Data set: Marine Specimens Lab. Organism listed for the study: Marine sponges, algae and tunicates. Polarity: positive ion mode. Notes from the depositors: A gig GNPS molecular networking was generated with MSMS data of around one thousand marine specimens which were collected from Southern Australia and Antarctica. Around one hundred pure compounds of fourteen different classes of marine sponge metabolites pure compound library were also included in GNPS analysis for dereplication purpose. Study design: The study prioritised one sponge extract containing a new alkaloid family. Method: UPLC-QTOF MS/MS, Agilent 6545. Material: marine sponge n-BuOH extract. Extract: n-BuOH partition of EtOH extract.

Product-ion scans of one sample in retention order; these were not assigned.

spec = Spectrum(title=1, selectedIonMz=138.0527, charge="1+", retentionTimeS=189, mass=[50.9868, 51.9900, 52.9997, 64.9970, 76.9956, 77.9896, 78.9948, 80.0035, 92.0022, 94.0167], ab=[410, 755, 487, 754, 369, 869, 999, 796, 427, 403])

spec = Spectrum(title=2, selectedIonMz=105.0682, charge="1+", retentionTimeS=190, mass=[49.9777, 50.9850, 52.9995, 61.9711, 62.9822, 63.9920, 64.9984, 76.9942, 78.0025, 88.9944], ab=[140, 999, 106, 90, 45, 63, 206, 202, 44, 58])

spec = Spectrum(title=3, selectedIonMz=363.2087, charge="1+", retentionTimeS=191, mass=[57.0277, 67.0141, 71.0399, 81.0211, 91.0061, 105.0201, 115.0231, 122.9903, 124.9576, 253.1328], ab=[680, 581, 479, 875, 999, 497, 479, 678, 518, 534])

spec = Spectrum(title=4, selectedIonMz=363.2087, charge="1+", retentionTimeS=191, mass=[95.0426, 105.0195, 107.0345, 116.0114, 117.0057, 117.0496, 142.0344, 183.0416, 207.0116, 209.0729], ab=[453, 999, 889, 522, 485, 543, 402, 423, 513, 404])

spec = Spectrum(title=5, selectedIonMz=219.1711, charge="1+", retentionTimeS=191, mass=[55.0139, 67.0118, 79.0081, 81.0252, 91.0065, 93.0246, 105.0199, 115.0019, 117.0187, 119.0386], ab=[934, 658, 595, 717, 895, 527, 999, 440, 490, 440])

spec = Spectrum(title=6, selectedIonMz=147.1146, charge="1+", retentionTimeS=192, mass=[50.9835, 52.9989, 54.9786, 64.9950, 67.0115, 76.9939, 78.0004, 91.0084, 105.0207, 115.0023], ab=[205, 94, 165, 226, 178, 999, 111, 557, 168, 113])

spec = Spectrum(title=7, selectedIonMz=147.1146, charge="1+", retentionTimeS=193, mass=[50.9839, 58.0238, 60.0377, 64.9971, 67.0095, 76.9943, 77.9991, 79.0089, 91.0074, 115.0058], ab=[201, 196, 168, 214, 213, 999, 179, 206, 851, 226])

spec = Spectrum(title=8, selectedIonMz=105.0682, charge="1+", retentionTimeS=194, mass=[49.9774, 50.9840, 55.0127, 64.9956, 73.9709, 76.9945, 77.9919, 91.0083], ab=[104, 999, 66, 241, 65, 176, 47, 74])

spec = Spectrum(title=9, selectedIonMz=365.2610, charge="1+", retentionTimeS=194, mass=[60.0108, 79.0060, 80.9861, 107.0337, 108.0403, 175.0922, 176.9819, 189.1094, 211.0565, 244.9445], ab=[368, 364, 455, 999, 313, 354, 581, 360, 561, 311])

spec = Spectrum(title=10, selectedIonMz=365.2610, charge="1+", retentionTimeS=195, mass=[55.0154, 67.0107, 69.0290, 82.0166, 83.0414, 144.0394, 219.0402, 226.0324, 235.0925, 252.0367], ab=[631, 558, 572, 999, 622, 819, 541, 503, 559, 519])

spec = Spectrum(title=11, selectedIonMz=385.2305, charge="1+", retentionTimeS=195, mass=[62.9391, 67.0102, 69.0268, 80.0036, 84.9803, 93.0206, 97.0525, 121.0500, 167.0513, 195.0663], ab=[618, 601, 891, 493, 415, 999, 464, 423, 522, 569])

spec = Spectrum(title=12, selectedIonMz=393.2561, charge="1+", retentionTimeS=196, mass=[56.9954, 67.0111, 79.0124, 91.0069, 99.0335, 105.0237, 156.9942, 183.0559, 193.0524, 276.2891], ab=[699, 978, 999, 629, 495, 455, 408, 573, 786, 757])
